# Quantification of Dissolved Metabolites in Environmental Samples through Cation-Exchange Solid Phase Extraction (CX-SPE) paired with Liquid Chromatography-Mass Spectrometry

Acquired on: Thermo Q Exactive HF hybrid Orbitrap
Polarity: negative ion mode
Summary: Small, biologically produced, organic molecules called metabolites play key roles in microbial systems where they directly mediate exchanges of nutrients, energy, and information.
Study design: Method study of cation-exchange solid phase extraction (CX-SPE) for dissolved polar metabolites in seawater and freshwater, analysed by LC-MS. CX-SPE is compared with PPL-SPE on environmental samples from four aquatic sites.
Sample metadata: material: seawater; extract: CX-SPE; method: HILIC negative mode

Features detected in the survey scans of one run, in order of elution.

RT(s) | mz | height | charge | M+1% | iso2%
284 | 261.096 | 2.1e5 | - | - | -
284 | 122.035 | 1.6e5 | - | - | -
284 | 212.017 | 6.9e4 | - | - | -
284 | 140.035 | 4.2e4 | - | - | -
284 | 213.015 | 3.5e4 | - | - | -
285 | 92.049 | 1.3e5 | - | - | -
285 | 61.036 | 6.1e4 | - | - | -
285 | 152.071 | 5.7e4 | - | - | -
285 | 122.024 | 4.8e4 | - | - | -
285 | 155.946 | 4.7e4 | - | - | -
285 | 138.030 | 4.1e4 | - | - | -
285 | 312.172 | 3.6e4 | - | - | -
285 | 82.960 | 3.5e4 | - | - | -
286 | 229.001 | 1.4e5 | - | - | -
286 | 174.954 | 7.6e4 | - | - | -
286 | 101.035 | 3.8e4 | - | - | -
286 | 379.138 | 3.6e4 | - | - | -
287 | 204.089 | 8.6e4 | - | - | -
287 | 84.019 | 7.3e4 | - | - | -
287 | 139.050 | 6.0e4 | - | - | -
287 | 147.031 | 4.4e4 | - | - | -
287 | 193.073 | 3.8e4 | - | - | -
287 | 125.071 | 3.7e4 | - | - | -
288 | 214.080 | 2.6e5 | - | - | -
288 | 156.988 | 6.0e4 | - | - | -
288 | 61.027 | 5.8e4 | - | - | -
288 | 255.100 | 4.1e4 | - | - | -
290 | 119.946 | 3.9e4 | - | - | -
291 | 313.931 | 1.3e5 | - | - | -
291 | 224.803 | 6.4e4 | - | - | -
291 | 61.009 | 4.2e4 | - | - | -
291 | 109.941 | 3.9e4 | - | - | -
292 | 175.062 | 2.0e5 | - | - | -
292 | 172.062 | 1.7e5 | - | - | -
292 | 123.067 | 1.7e5 | - | - | -
292 | 121.040 | 1.3e5 | - | - | -
292 | 167.053 | 1.3e5 | - | - | -
292 | 160.062 | 1.2e5 | - | - | -
292 | 119.024 | 1.0e5 | - | - | -
292 | 109.051 | 8.1e4 | - | - | -
292 | 79.029 | 7.9e4 | - | - | -
292 | 212.132 | 7.4e4 | - | - | -
292 | 243.100 | 6.4e4 | - | - | -
292 | 176.082 | 5.4e4 | - | - | -
292 | 137.046 | 5.1e4 | - | - | -
292 | 134.054 | 3.8e4 | - | - | -
293 | 61.017 | 8.6e4 | - | - | -
293 | 326.188 | 5.7e4 | - | - | -
293 | 117.045 | 4.7e4 | - | - | -
293 | 215.068 | 4.0e4 | - | - | -
293 | 215.082 | 3.8e4 | - | - | -
294 | 113.060 | 4.4e4 | - | - | -
294 | 208.042 | 3.6e4 | - | - | -
295 | 172.121 | 6.7e4 | - | - | -
295 | 110.939 | 4.7e4 | - | - | -
295 | 215.010 | 4.2e4 | - | - | -
295 | 211.882 | 4.0e4 | - | - | -
295 | 316.739 | 1.9e5 | - | - | -
295 | 61.860 | 7.9e4 | - | - | -
295 | 444.200 | 5.8e4 | - | - | -
295 | 226.801 | 5.6e4 | - | - | -
295 | 334.071 | 4.6e4 | - | - | -
296 | 215.838 | 7.1e4 | - | - | -
296 | 108.039 | 6.6e4 | - | - | -
296 | 288.058 | 6.4e4 | - | - | -
296 | 151.062 | 6.2e4 | - | - | -
296 | 420.170 | 5.0e4 | - | - | -
296 | 108.995 | 4.3e4 | - | - | -
296 | 134.972 | 3.7e4 | - | - | -
296 | 103.039 | 3.6e4 | - | - | -
297 | 61.978 | 2.5e5 | - | - | -
297 | 61.004 | 8.5e4 | - | - | -
297 | 337.331 | 7.8e4 | - | - | -
297 | 318.738 | 7.6e4 | - | - | -
297 | 212.018 | 7.1e4 | - | - | -
297 | 228.070 | 7.1e4 | - | - | -
298 | 107.024 | 2.6e5 | - | - | -
298 | 149.046 | 1.8e5 | - | - | -
298 | 173.083 | 1.8e5 | - | - | -
298 | 116.024 | 1.7e5 | - | - | -
298 | 190.073 | 1.4e5 | - | - | -
298 | 189.078 | 1.3e5 | - | - | -
298 | 216.089 | 1.1e5 | - | - | -
298 | 164.046 | 7.4e4 | - | - | -
298 | 201.089 | 7.3e4 | - | - | -
298 | 84.027 | 6.7e4 | - | - | -
298 | 147.019 | 5.0e4 | - | - | -
299 | 172.062 | 2.1e5 | - | - | -
300 | 144.056 | 2.5e5 | - | - | -
300 | 198.078 | 2.2e5 | - | - | -
300 | 225.089 | 1.5e5 | - | - | -
300 | 210.078 | 1.5e5 | - | - | -
300 | 183.067 | 1.2e5 | - | - | -
300 | 200.094 | 1.2e5 | - | - | -
300 | 174.078 | 1.2e5 | - | - | -
300 | 204.089 | 1.1e5 | - | - | -
300 | 227.137 | 1.1e5 | - | - | -
300 | 158.046 | 1.1e5 | - | - | -
300 | 133.040 | 1.0e5 | - | - | -
300 | 228.089 | 1.0e5 | - | - | -
300 | 134.059 | 9.5e4 | - | - | -
300 | 155.035 | 9.1e4 | - | - | -
300 | 146.035 | 8.6e4 | - | - | -
300 | 243.100 | 8.3e4 | - | - | -
300 | 120.019 | 8.3e4 | - | - | -
300 | 203.093 | 8.0e4 | - | - | -
300 | 237.089 | 7.9e4 | - | - | -
300 | 156.056 | 7.5e4 | - | - | -
300 | 135.030 | 7.0e4 | - | - | -
300 | 201.510 | 6.9e4 | - | - | -
300 | 61.027 | 6.7e4 | - | - | -
300 | 134.894 | 5.2e4 | - | - | -
301 | 162.078 | 1.5e5 | - | - | -
301 | 186.905 | 1.0e5 | - | - | -
301 | 62.023 | 6.1e4 | - | - | -
302 | 97.040 | 1.3e5 | - | - | -
302 | 190.503 | 8.8e4 | - | - | -
302 | 222.063 | 8.7e4 | - | - | -
302 | 221.875 | 7.8e4 | - | - | -
302 | 61.951 | 7.2e4 | - | - | -
302 | 188.057 | 6.4e4 | - | - | -
302 | 312.173 | 5.7e4 | - | - | -
302 | 101.980 | 5.5e4 | - | - | -
302 | 326.188 | 5.4e4 | - | - | -
303 | 108.019 | 2.4e5 | - | - | -
303 | 251.032 | 1.5e5 | - | - | -
303 | 67.029 | 1.5e5 | - | - | -
303 | 69.008 | 1.5e5 | - | - | -
303 | 161.913 | 1.2e5 | - | - | -
303 | 104.024 | 1.2e5 | - | - | -
303 | 161.046 | 1.1e5 | - | - | -
303 | 76.987 | 1.1e5 | - | - | -
303 | 227.134 | 9.3e4 | - | - | -
303 | 122.071 | 6.8e4 | - | - | -
303 | 358.055 | 6.4e4 | - | - | -
303 | 293.761 | 5.9e4 | - | - | -
303 | 293.753 | 4.8e4 | - | - | -
304 | 250.892 | 2.1e5 | - | - | -
304 | 304.086 | 1.7e5 | - | - | -
304 | 183.037 | 1.6e5 | - | - | -
304 | 515.174 | 1.1e5 | - | - | -
304 | 260.129 | 6.7e4 | - | - | -
304 | 223.872 | 6.1e4 | - | - | -
304 | 94.962 | 5.3e4 | - | - | -
305 | 93.008 | 1.9e5 | - | - | -
305 | 89.013 | 1.7e5 | - | - | -
305 | 202.073 | 1.3e5 | - | - | -
306 | 61.998 | 1.0e5 | - | - | -
306 | 180.992 | 5.8e4 | - | - | -
306 | 157.086 | 4.1e4 | - | - | -
306 | 101.035 | 4.0e4 | - | - | -
307 | 137.940 | 2.0e5 | - | - | -
307 | 108.056 | 1.7e5 | - | - | -
307 | 215.997 | 6.3e4 | - | - | -
307 | 147.030 | 5.0e4 | - | - | -
308 | 297.153 | 9.1e4 | - | - | -
308 | 313.931 | 1.4e5 | - | - | -
308 | 61.017 | 6.0e4 | - | - | -
308 | 99.044 | 4.6e4 | - | - | -
308 | 444.200 | 4.4e4 | - | - | -
309 | 61.036 | 7.6e4 | - | - | -
309 | 107.060 | 5.5e4 | - | - | -
310 | 61.027 | 8.0e4 | - | - | -
310 | 201.069 | 5.2e4 | - | - | -
310 | 115.026 | 3.9e4 | - | - | -
311 | 390.176 | 1.5e5 | 1 | 38 | -
311 | 61.004 | 4.6e4 | - | - | -
312 | 201.510 | 7.6e4 | - | - | -
312 | 165.040 | 5.3e4 | - | - | -
312 | 258.921 | 5.3e4 | - | - | -
312 | 198.954 | 4.0e4 | - | - | -
313 | 93.017 | 3.9e4 | - | - | -
313 | 215.129 | 3.6e4 | - | - | -
314 | 99.019 | 2.1e5 | - | - | -
314 | 149.046 | 1.7e5 | - | - | -
314 | 135.056 | 1.2e5 | - | - | -
314 | 176.082 | 6.7e4 | - | - | -
314 | 149.076 | 6.6e4 | - | - | -
314 | 178.062 | 6.1e4 | - | - | -
314 | 164.065 | 5.6e4 | - | - | -
314 | 115.029 | 5.5e4 | - | - | -
314 | 250.145 | 3.8e4 | - | - | -
315 | 84.019 | 6.7e4 | - | - | -
315 | 136.103 | 6.5e4 | - | - | -
315 | 61.027 | 6.1e4 | - | - | -
315 | 112.039 | 3.9e4 | - | - | -
316 | 174.067 | 5.3e4 | - | - | -
316 | 197.083 | 4.6e4 | - | - | -
316 | 171.831 | 3.8e4 | - | - | -
316 | 157.011 | 3.8e4 | - | - | -
317 | 151.062 | 7.8e4 | - | - | -
317 | 92.032 | 7.2e4 | - | - | -
317 | 108.039 | 7.2e4 | - | - | -
317 | 98.035 | 6.9e4 | - | - | -
317 | 152.071 | 6.3e4 | - | - | -
317 | 146.046 | 6.1e4 | - | - | -
317 | 176.094 | 5.6e4 | - | - | -
317 | 211.073 | 5.1e4 | - | - | -
317 | 255.100 | 4.9e4 | - | - | -
317 | 218.105 | 4.7e4 | - | - | -
317 | 201.089 | 4.7e4 | - | - | -
317 | 172.070 | 4.7e4 | - | - | -
317 | 176.057 | 4.7e4 | - | - | -
317 | 205.073 | 4.6e4 | - | - | -
317 | 189.089 | 4.5e4 | - | - | -
317 | 242.105 | 4.2e4 | - | - | -
317 | 121.059 | 4.0e4 | - | - | -
318 | 172.121 | 7.8e4 | - | - | -
318 | 219.907 | 4.1e4 | - | - | -
319 | 217.909 | 6.2e4 | - | - | -
320 | 109.051 | 8.6e4 | - | - | -
320 | 117.019 | 5.8e4 | - | - | -
320 | 193.073 | 4.1e4 | - | - | -
323 | 161.035 | 7.8e4 | - | - | -
323 | 285.271 | 3.7e4 | - | - | -
324 | 187.007 | 1.8e5 | - | - | -
324 | 94.040 | 7.1e4 | - | - | -
324 | 139.050 | 5.8e4 | - | - | -
324 | 167.053 | 1.3e5 | - | - | -
324 | 226.010 | 4.6e4 | - | - | -
325 | 136.942 | 4.3e4 | - | - | -
325 | 206.013 | 3.8e4 | - | - | -
326 | 116.024 | 1.5e5 | - | - | -
326 | 156.056 | 9.2e4 | - | - | -
326 | 117.091 | 4.8e4 | - | - | -
328 | 420.171 | 4.6e4 | - | - | -
328 | 170.101 | 3.9e4 | - | - | -
328 | 366.035 | 3.7e4 | - | - | -
328 | 111.008 | 3.5e4 | - | - | -
330 | 214.081 | 2.1e5 | - | - | -
330 | 134.864 | 7.3e4 | - | - | -
330 | 168.030 | 3.7e4 | - | - | -
331 | 171.102 | 6.5e4 | - | - | -
334 | 167.053 | 1.1e5 | - | - | -
334 | 84.019 | 6.5e4 | - | - | -
334 | 167.836 | 5.8e4 | - | - | -
334 | 221.154 | 5.1e4 | - | - | -
334 | 136.862 | 4.0e4 | - | - | -
334 | 108.995 | 3.8e4 | - | - | -
335 | 61.036 | 5.8e4 | - | - | -
335 | 90.027 | 3.6e4 | - | - | -
336 | 146.072 | 2.2e5 | - | - | -
336 | 135.067 | 2.1e5 | - | - | -
336 | 202.073 | 1.3e5 | - | - | -
336 | 183.067 | 1.1e5 | - | - | -
336 | 199.073 | 1.1e5 | - | - | -
336 | 191.093 | 9.9e4 | - | - | -
336 | 204.089 | 9.3e4 | - | - | -
336 | 109.051 | 8.7e4 | - | - | -
336 | 237.089 | 8.6e4 | - | - | -
336 | 151.062 | 8.1e4 | - | - | -
336 | 227.105 | 7.3e4 | - | - | -
336 | 142.040 | 7.3e4 | - | - | -
336 | 212.018 | 6.4e4 | - | - | -
336 | 199.062 | 6.2e4 | - | - | -
336 | 179.057 | 4.9e4 | - | - | -
336 | 185.154 | 4.6e4 | - | - | -
336 | 123.019 | 4.5e4 | - | - | -
336 | 223.073 | 4.1e4 | - | - | -
336 | 166.014 | 4.0e4 | - | - | -
336 | 227.132 | 3.9e4 | - | - | -
336 | 147.056 | 3.7e4 | - | - | -
336 | 201.089 | 3.6e4 | - | - | -
336 | 191.057 | 3.6e4 | - | - | -
336 | 96.044 | 3.5e4 | - | - | -
337 | 94.963 | 4.7e4 | - | - | -
337 | 157.011 | 4.0e4 | - | - | -
337 | 139.937 | 3.6e4 | - | - | -
337 | 208.043 | 3.5e4 | - | - | -
337 | 215.082 | 3.5e4 | - | - | -
338 | 230.105 | 4.7e4 | - | - | -
338 | 386.183 | 3.9e4 | - | - | -
338 | 176.057 | 3.7e4 | - | - | -
339 | 117.045 | 6.8e4 | - | - | -
339 | 215.105 | 4.1e4 | - | - | -
339 | 172.070 | 3.9e4 | - | - | -
339 | 189.089 | 3.5e4 | - | - | -
340 | 242.104 | 3.8e4 | - | - | -
340 | 167.053 | 1.1e5 | - | - | -
340 | 202.991 | 1.0e5 | - | - | -
340 | 257.240 | 4.1e4 | - | - | -
340 | 164.057 | 4.0e4 | - | - | -
340 | 108.995 | 4.0e4 | - | - | -
340 | 83.043 | 3.6e4 | - | - | -
341 | 265.157 | 4.1e4 | - | - | -
342 | 151.039 | 3.5e4 | - | - | -
343 | 123.067 | 1.9e5 | - | - | -
343 | 154.014 | 1.3e5 | - | - | -
343 | 140.046 | 8.3e4 | - | - | -
343 | 227.125 | 6.8e4 | - | - | -
343 | 211.074 | 6.8e4 | - | - | -
343 | 94.040 | 6.3e4 | - | - | -
343 | 137.046 | 6.3e4 | - | - | -
343 | 149.083 | 5.9e4 | - | - | -
343 | 241.084 | 5.8e4 | - | - | -
343 | 216.497 | 5.6e4 | - | - | -
343 | 172.051 | 5.1e4 | - | - | -
343 | 158.035 | 4.1e4 | - | - | -
343 | 154.061 | 3.8e4 | - | - | -
343 | 205.073 | 3.7e4 | - | - | -
343 | 88.003 | 3.5e4 | - | - | -
345 | 116.928 | 1.6e5 | - | - | -
345 | 250.145 | 4.6e4 | - | - | -
345 | 191.057 | 4.0e4 | - | - | -
346 | 197.999 | 5.1e4 | - | - | -
348 | 167.053 | 8.6e4 | - | - | -
348 | 94.997 | 4.0e4 | - | - | -
349 | 139.975 | 3.9e4 | - | - | -
351 | 121.040 | 1.6e5 | - | - | -
351 | 104.024 | 9.3e4 | - | - | -
351 | 165.077 | 9.2e4 | - | - | -
351 | 107.060 | 7.4e4 | - | - | -
351 | 79.029 | 7.2e4 | - | - | -
351 | 61.027 | 6.2e4 | - | - | -
351 | 187.073 | 5.7e4 | - | - | -
351 | 227.105 | 5.2e4 | - | - | -
351 | 93.045 | 5.1e4 | - | - | -
351 | 200.057 | 4.8e4 | - | - | -
351 | 215.093 | 4.7e4 | - | - | -
351 | 193.073 | 4.1e4 | - | - | -
351 | 228.205 | 4.0e4 | - | - | -
351 | 137.071 | 4.0e4 | - | - | -
351 | 228.070 | 3.9e4 | - | - | -
351 | 312.172 | 3.8e4 | - | - | -
351 | 366.036 | 3.6e4 | - | - | -
351 | 170.046 | 3.6e4 | - | - | -
352 | 111.055 | 2.2e5 | - | - | -
352 | 108.056 | 2.1e5 | - | - | -
352 | 138.066 | 2.0e5 | - | - | -
352 | 65.997 | 1.8e5 | - | - | -
352 | 134.071 | 1.6e5 | - | - | -
352 | 108.019 | 1.4e5 | - | - | -
352 | 122.967 | 1.3e5 | - | - | -
352 | 132.867 | 1.1e5 | - | - | -
352 | 69.008 | 1.1e5 | - | - | -
352 | 101.023 | 1.0e5 | - | - | -
352 | 125.035 | 9.1e4 | - | - | -
352 | 123.019 | 5.2e4 | - | - | -
352 | 94.004 | 5.0e4 | - | - | -
352 | 328.156 | 5.0e4 | - | - | -
352 | 126.030 | 4.1e4 | - | - | -
352 | 95.984 | 3.9e4 | - | - | -
352 | 178.062 | 3.5e4 | - | - | -
353 | 99.019 | 1.7e5 | - | - | -
353 | 120.045 | 5.9e4 | - | - | -
353 | 91.039 | 5.4e4 | - | - | -
353 | 99.055 | 4.8e4 | - | - | -
353 | 94.962 | 4.7e4 | - | - | -
353 | 269.103 | 4.0e4 | - | - | -
353 | 191.009 | 1.2e5 | - | - | -
353 | 158.126 | 5.0e4 | - | - | -
353 | 99.044 | 4.2e4 | - | - | -
356 | 240.089 | 4.3e4 | - | - | -
357 | 215.129 | 7.1e4 | - | - | -
357 | 97.999 | 4.8e4 | - | - | -
358 | 115.029 | 6.6e4 | - | - | -
358 | 215.010 | 5.2e4 | - | - | -
358 | 146.054 | 4.2e4 | - | - | -
358 | 199.062 | 3.5e4 | - | - | -
359 | 122.035 | 2.2e5 | - | - | -
359 | 164.035 | 2.0e5 | - | - | -
359 | 89.013 | 9.4e4 | - | - | -
359 | 197.083 | 4.3e4 | - | - | -
359 | 122.024 | 4.0e4 | - | - | -
359 | 193.073 | 3.7e4 | - | - | -
360 | 116.024 | 1.3e5 | - | - | -
360 | 167.053 | 1.2e5 | - | - | -
360 | 241.085 | 3.8e4 | - | - | -
363 | 205.007 | 4.4e4 | - | - | -
363 | 95.068 | 4.3e4 | - | - | -
363 | 168.030 | 3.6e4 | - | - | -
364 | 139.058 | 2.6e5 | - | - | -
364 | 94.997 | 5.3e4 | - | - | -
364 | 166.094 | 3.6e4 | - | - | -
366 | 121.059 | 4.1e4 | - | - | -
367 | 87.008 | 2.0e5 | - | - | -
368 | 214.081 | 2.3e5 | - | - | -
368 | 162.067 | 1.5e5 | - | - | -
368 | 238.128 | 8.9e4 | - | - | -
368 | 94.040 | 8.0e4 | - | - | -
368 | 239.113 | 5.5e4 | - | - | -
368 | 176.094 | 4.3e4 | - | - | -
368 | 146.046 | 4.1e4 | - | - | -
368 | 285.271 | 3.8e4 | - | - | -
368 | 157.011 | 3.5e4 | - | - | -
368 | 159.067 | 2.7e5 | - | - | -
368 | 66.009 | 2.6e5 | - | - | -
368 | 124.051 | 2.6e5 | - | - | -
368 | 186.078 | 2.3e5 | - | - | -
368 | 138.066 | 2.2e5 | - | - | -
368 | 175.062 | 2.2e5 | - | - | -
368 | 95.024 | 2.1e5 | - | - | -
368 | 173.083 | 2.0e5 | - | - | -
368 | 108.056 | 1.8e5 | - | - | -
368 | 65.997 | 1.8e5 | - | - | -
368 | 135.067 | 1.8e5 | - | - | -
368 | 162.078 | 1.7e5 | - | - | -
368 | 108.019 | 1.6e5 | - | - | -
368 | 134.071 | 1.6e5 | - | - | -
368 | 189.078 | 1.5e5 | - | - | -
